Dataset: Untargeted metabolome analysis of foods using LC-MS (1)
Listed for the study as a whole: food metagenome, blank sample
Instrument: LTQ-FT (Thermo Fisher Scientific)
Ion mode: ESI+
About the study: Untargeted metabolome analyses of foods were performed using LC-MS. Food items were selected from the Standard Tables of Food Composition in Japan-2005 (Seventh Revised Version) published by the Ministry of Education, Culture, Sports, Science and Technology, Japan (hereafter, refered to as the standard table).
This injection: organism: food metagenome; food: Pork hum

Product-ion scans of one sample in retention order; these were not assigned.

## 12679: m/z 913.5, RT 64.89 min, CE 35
891.2 / 39, 886.3 / 100, 877.6 / 21, 858.4 / 28
853.4 / 60, 723.4 / 41, 713.4 / 43, 635.7 / 26
624.1 / 21, 337.1 / 7, 299.3 / 21

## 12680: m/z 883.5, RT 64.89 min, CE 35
865.7 / 3, 864.5 / 10, 846.3 / 8, 804.3 / 9
766.1 / 6, 765.0 / 4, 746.2 / 12, 725.1 / 3
703.8 / 5, 685.1 / 5, 599.2 / 10, 581.5 / 100
567.1 / 2, 550.7 / 5, 509.3 / 11, 423.9 / 5
423.3 / 90, 405.5 / 5, 339.0 / 5, 299.2 / 7

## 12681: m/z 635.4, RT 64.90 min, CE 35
620.7 / 41, 618.0 / 3, 617.1 / 100, 599.4 / 35
583.2 / 6, 575.5 / 17, 569.6 / 3, 553.5 / 15
532.2 / 17, 223.2 / 4, 190.3 / 11

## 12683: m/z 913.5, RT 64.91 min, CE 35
805.9 / 100

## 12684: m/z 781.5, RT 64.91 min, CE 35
776.0 / 91, 774.1 / 35, 745.2 / 45, 441.7 / 24
320.9 / 100, 247.3 / 34

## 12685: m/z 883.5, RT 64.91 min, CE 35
865.7 / 6, 865.0 / 5, 847.0 / 5, 823.5 / 4
769.9 / 10, 764.4 / 8, 747.5 / 3, 734.8 / 2
706.3 / 4, 702.8 / 24, 685.5 / 13, 619.5 / 3
599.5 / 5, 598.5 / 6, 581.4 / 100, 544.9 / 3
527.6 / 7, 509.5 / 2, 423.4 / 55, 405.3 / 23
401.0 / 3, 390.9 / 4, 316.9 / 6, 291.3 / 5
269.3 / 2

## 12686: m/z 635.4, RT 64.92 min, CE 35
623.2 / 10, 617.1 / 100, 607.4 / 12, 599.3 / 55
592.6 / 11, 590.7 / 15, 582.2 / 3, 573.4 / 10
556.7 / 22, 548.5 / 7, 544.4 / 11, 512.9 / 26
510.5 / 7, 496.5 / 21, 441.5 / 9, 431.1 / 4
412.3 / 12, 353.2 / 11, 333.4 / 6, 227.3 / 4

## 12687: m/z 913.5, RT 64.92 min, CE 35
896.8 / 20, 887.6 / 69, 850.7 / 51, 820.6 / 26
527.7 / 100, 281.8 / 18

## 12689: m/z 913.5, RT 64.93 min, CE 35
895.8 / 100, 880.6 / 3, 768.0 / 49, 569.2 / 37
517.6 / 70, 513.4 / 9, 441.4 / 19

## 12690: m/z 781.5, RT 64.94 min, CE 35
763.6 / 11, 762.9 / 100, 751.6 / 3, 721.4 / 12
692.9 / 17, 678.3 / 72, 656.7 / 32, 599.3 / 34
441.3 / 7, 423.3 / 29, 417.3 / 15, 403.3 / 13
345.3 / 10, 304.9 / 14, 268.1 / 5

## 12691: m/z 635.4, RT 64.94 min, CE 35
618.0 / 8, 617.0 / 100, 599.5 / 23, 591.4 / 5
589.6 / 17, 562.5 / 5, 527.3 / 10, 508.5 / 2
491.4 / 11, 473.5 / 11, 441.3 / 14, 438.5 / 7
423.4 / 4, 395.6 / 3, 343.0 / 3, 310.0 / 5
297.2 / 10, 241.4 / 7, 224.2 / 3

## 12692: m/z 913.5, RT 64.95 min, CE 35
883.1 / 35, 866.5 / 50, 830.8 / 9, 792.8 / 100
754.2 / 29, 732.1 / 20, 682.4 / 36, 635.5 / 8
499.5 / 18, 323.1 / 13

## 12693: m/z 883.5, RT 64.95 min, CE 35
864.5 / 4, 847.2 / 7, 839.5 / 6, 764.7 / 6
723.4 / 2, 720.6 / 3, 703.7 / 4, 702.5 / 9
685.2 / 3, 599.7 / 18, 581.4 / 100, 527.1 / 12
509.3 / 2, 485.6 / 8, 467.8 / 9, 423.3 / 51
405.3 / 13, 385.4 / 4, 363.4 / 4, 357.6 / 3
335.2 / 6, 309.1 / 5, 299.3 / 9, 297.1 / 5

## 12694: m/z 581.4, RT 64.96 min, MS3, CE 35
421.8 / 36, 405.1 / 29, 377.4 / 34, 365.2 / 94
311.4 / 69, 309.5 / 17, 281.3 / 38, 269.2 / 28
267.2 / 21, 263.4 / 59, 241.3 / 10, 217.0 / 100
215.1 / 23, 207.2 / 73, 195.0 / 94, 174.9 / 26

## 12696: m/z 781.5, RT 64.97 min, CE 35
763.2 / 100, 745.1 / 18, 635.1 / 36, 621.1 / 15
617.0 / 12, 605.5 / 17, 604.6 / 26, 599.6 / 70
593.0 / 39, 551.8 / 9, 445.0 / 12, 441.2 / 61
423.6 / 55, 411.7 / 11, 322.8 / 9, 305.4 / 21

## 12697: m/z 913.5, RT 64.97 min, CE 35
878.3 / 31, 870.5 / 19, 844.0 / 17, 582.2 / 15
384.4 / 19, 367.1 / 100

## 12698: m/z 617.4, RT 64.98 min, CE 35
599.6 / 100, 599.0 / 27, 585.3 / 79, 494.1 / 15
462.4 / 7, 441.5 / 3, 423.4 / 7, 405.5 / 6
385.2 / 8, 365.2 / 7

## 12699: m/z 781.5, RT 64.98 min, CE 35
764.5 / 100, 707.0 / 62, 630.9 / 31, 558.3 / 27
556.9 / 88, 412.5 / 22

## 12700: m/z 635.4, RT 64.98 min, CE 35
618.4 / 100, 617.7 / 83, 600.7 / 41, 592.2 / 18
591.0 / 28, 576.6 / 82, 563.2 / 37, 549.7 / 21
384.2 / 33, 280.9 / 11

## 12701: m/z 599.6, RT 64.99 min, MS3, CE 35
581.2 / 65, 541.4 / 18, 444.2 / 12, 423.3 / 100
279.4 / 8, 225.3 / 29, 207.3 / 28

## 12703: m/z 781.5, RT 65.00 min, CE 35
763.4 / 90, 725.0 / 73, 710.4 / 25, 626.5 / 26
605.8 / 47, 605.1 / 13, 322.7 / 17, 306.4 / 100
304.9 / 9, 275.1 / 49

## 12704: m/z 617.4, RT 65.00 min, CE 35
607.6 / 2, 599.8 / 21, 599.1 / 79, 587.6 / 11
585.4 / 100, 581.5 / 3, 541.2 / 2, 519.4 / 3
518.6 / 5, 501.6 / 3, 494.4 / 28, 492.0 / 3
460.6 / 7, 441.3 / 9, 423.4 / 21, 421.4 / 4
403.5 / 3, 365.2 / 4, 359.3 / 3, 285.3 / 3
217.3 / 2

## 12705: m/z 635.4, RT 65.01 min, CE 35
619.5 / 11, 618.3 / 33, 616.7 / 26, 609.7 / 100
600.5 / 52, 582.1 / 7, 557.3 / 4, 509.1 / 7
506.5 / 9, 497.0 / 7, 437.3 / 14, 430.9 / 10
406.3 / 16

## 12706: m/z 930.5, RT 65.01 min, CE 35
843.6 / 100, 842.5 / 42, 730.7 / 25, 473.1 / 16

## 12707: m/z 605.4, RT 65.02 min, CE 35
569.4 / 9, 568.7 / 2, 551.3 / 6, 459.0 / 6
441.3 / 100, 423.3 / 33, 405.4 / 2, 383.4 / 3

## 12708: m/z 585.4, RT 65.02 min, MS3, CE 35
567.3 / 16, 464.0 / 12, 462.5 / 22, 461.7 / 26
460.2 / 100, 450.1 / 3, 449.2 / 5, 448.4 / 17
422.2 / 4, 338.3 / 3, 337.2 / 6

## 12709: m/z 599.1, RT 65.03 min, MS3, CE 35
581.3 / 100, 453.7 / 11, 423.5 / 18, 405.5 / 5
315.2 / 2, 297.2 / 10, 243.1 / 7, 239.1 / 7
189.1 / 8, 175.1 / 5

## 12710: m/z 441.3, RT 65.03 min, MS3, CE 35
423.4 / 100, 411.6 / 4, 405.6 / 9, 365.4 / 4
301.3 / 3, 299.5 / 2, 285.5 / 4, 281.4 / 5
273.3 / 3, 269.3 / 7, 263.3 / 3, 247.0 / 10
235.3 / 4, 229.2 / 3, 227.1 / 3, 203.4 / 8
201.1 / 3, 195.2 / 4, 191.0 / 12, 177.2 / 2
167.1 / 2

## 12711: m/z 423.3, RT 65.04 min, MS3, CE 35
405.5 / 100, 353.2 / 7, 329.3 / 14, 325.5 / 3
313.3 / 5, 285.4 / 24, 283.6 / 16, 281.6 / 5
273.2 / 17, 271.2 / 12, 269.2 / 8, 255.2 / 27
253.3 / 14, 241.5 / 10, 233.1 / 6, 229.4 / 19
227.4 / 13, 217.1 / 42, 215.0 / 3, 205.2 / 20
203.4 / 34, 193.3 / 4, 175.2 / 11, 159.0 / 10

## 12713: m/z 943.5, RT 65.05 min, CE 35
912.6 / 100, 883.8 / 18, 772.0 / 32, 653.5 / 40
501.7 / 11, 484.7 / 12

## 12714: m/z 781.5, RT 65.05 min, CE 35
738.6 / 88, 701.6 / 93, 424.5 / 100, 395.4 / 47
323.0 / 33, 272.3 / 89

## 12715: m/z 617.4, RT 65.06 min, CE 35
599.4 / 100, 585.1 / 52, 581.8 / 4, 581.1 / 10
494.4 / 6, 460.5 / 7, 441.4 / 5, 423.4 / 7
375.2 / 2, 347.4 / 2, 337.1 / 4, 257.4 / 2

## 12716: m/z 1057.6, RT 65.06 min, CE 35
776.6 / 100, 749.5 / 56

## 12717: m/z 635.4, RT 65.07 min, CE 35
618.0 / 100, 600.4 / 75, 582.1 / 25, 550.3 / 19
428.8 / 50, 342.3 / 35

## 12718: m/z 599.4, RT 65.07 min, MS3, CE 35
581.6 / 100, 580.5 / 8, 441.5 / 55, 423.6 / 33
405.6 / 59, 383.3 / 36, 365.3 / 10, 351.4 / 28
335.6 / 23, 269.5 / 66, 258.4 / 52, 231.0 / 12
188.6 / 23

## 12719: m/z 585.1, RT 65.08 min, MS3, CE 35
567.5 / 19, 543.2 / 5, 540.9 / 2, 462.3 / 60
460.3 / 100, 450.5 / 9, 449.5 / 6, 448.3 / 11
442.4 / 3, 418.8 / 4, 337.0 / 13, 287.2 / 4

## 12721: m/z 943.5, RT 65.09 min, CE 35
924.6 / 24, 918.9 / 100, 899.9 / 6, 809.5 / 15
797.7 / 41, 605.2 / 31, 599.2 / 13, 514.7 / 19
423.1 / 30

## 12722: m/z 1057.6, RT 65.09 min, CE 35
1057.8 / 100, 995.8 / 65, 583.6 / 63

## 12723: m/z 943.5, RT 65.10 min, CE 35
799.1 / 100, 605.4 / 35, 352.2 / 51

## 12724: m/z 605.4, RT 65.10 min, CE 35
587.2 / 4, 569.3 / 13, 551.4 / 7, 459.0 / 3
441.3 / 100, 423.4 / 44, 405.3 / 4, 245.3 / 2
221.1 / 3

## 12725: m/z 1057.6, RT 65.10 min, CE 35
835.3 / 100, 321.1 / 21, 300.9 / 82

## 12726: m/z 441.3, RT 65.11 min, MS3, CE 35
423.4 / 100, 405.7 / 4, 365.0 / 4, 343.4 / 2
329.3 / 6, 301.4 / 7, 273.1 / 9, 261.2 / 7
247.3 / 9, 245.2 / 4, 243.2 / 5, 233.4 / 5
227.2 / 2, 221.0 / 3, 219.2 / 5, 215.3 / 3
213.1 / 6, 207.5 / 2, 202.9 / 3, 195.3 / 2
175.0 / 2

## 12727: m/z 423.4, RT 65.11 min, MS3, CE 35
405.4 / 100, 395.0 / 17, 384.3 / 4, 365.4 / 15
363.6 / 4, 353.4 / 26, 313.6 / 29, 311.3 / 4
299.4 / 4, 295.4 / 11, 283.2 / 20, 273.5 / 18
267.3 / 8, 259.2 / 4, 256.9 / 3, 245.2 / 11
243.1 / 6, 229.2 / 14, 217.1 / 25, 203.3 / 14
201.0 / 25, 189.0 / 7, 184.9 / 7, 176.9 / 4
165.2 / 3, 163.2 / 8, 149.0 / 2, 133.3 / 17

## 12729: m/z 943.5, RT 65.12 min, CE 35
869.7 / 53, 840.3 / 85, 763.0 / 17, 635.1 / 100
616.7 / 99, 405.3 / 39

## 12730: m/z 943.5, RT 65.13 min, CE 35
928.0 / 10, 926.9 / 13, 917.6 / 23, 908.3 / 100
841.6 / 42, 798.3 / 9, 769.8 / 4, 759.8 / 46
701.5 / 14, 668.3 / 4, 659.5 / 8, 635.9 / 9
441.3 / 8, 396.7 / 9, 391.5 / 16, 338.2 / 2

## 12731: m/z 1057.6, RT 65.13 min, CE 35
1033.5 / 19, 703.7 / 100, 537.6 / 38, 527.3 / 54

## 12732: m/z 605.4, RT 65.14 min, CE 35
587.4 / 9, 569.3 / 14, 551.6 / 5, 551.0 / 2
459.0 / 4, 441.3 / 100, 423.3 / 50, 405.5 / 7
247.1 / 2

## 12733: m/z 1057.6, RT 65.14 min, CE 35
968.7 / 100

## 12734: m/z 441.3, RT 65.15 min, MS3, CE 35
423.5 / 100, 405.8 / 3, 383.3 / 6, 310.8 / 3
286.9 / 5, 273.2 / 6, 269.2 / 4, 261.2 / 3
239.3 / 4, 233.0 / 2, 217.2 / 3, 207.2 / 5
205.2 / 4, 188.9 / 2, 147.4 / 4

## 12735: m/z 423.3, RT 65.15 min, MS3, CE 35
405.6 / 91, 367.3 / 100, 323.6 / 53, 253.2 / 56
241.3 / 61, 235.2 / 70, 215.3 / 37, 213.2 / 30
203.4 / 25, 157.2 / 14, 121.0 / 40

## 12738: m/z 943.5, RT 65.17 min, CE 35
927.6 / 100, 829.0 / 36, 784.1 / 93, 704.3 / 82
464.1 / 38, 343.2 / 38
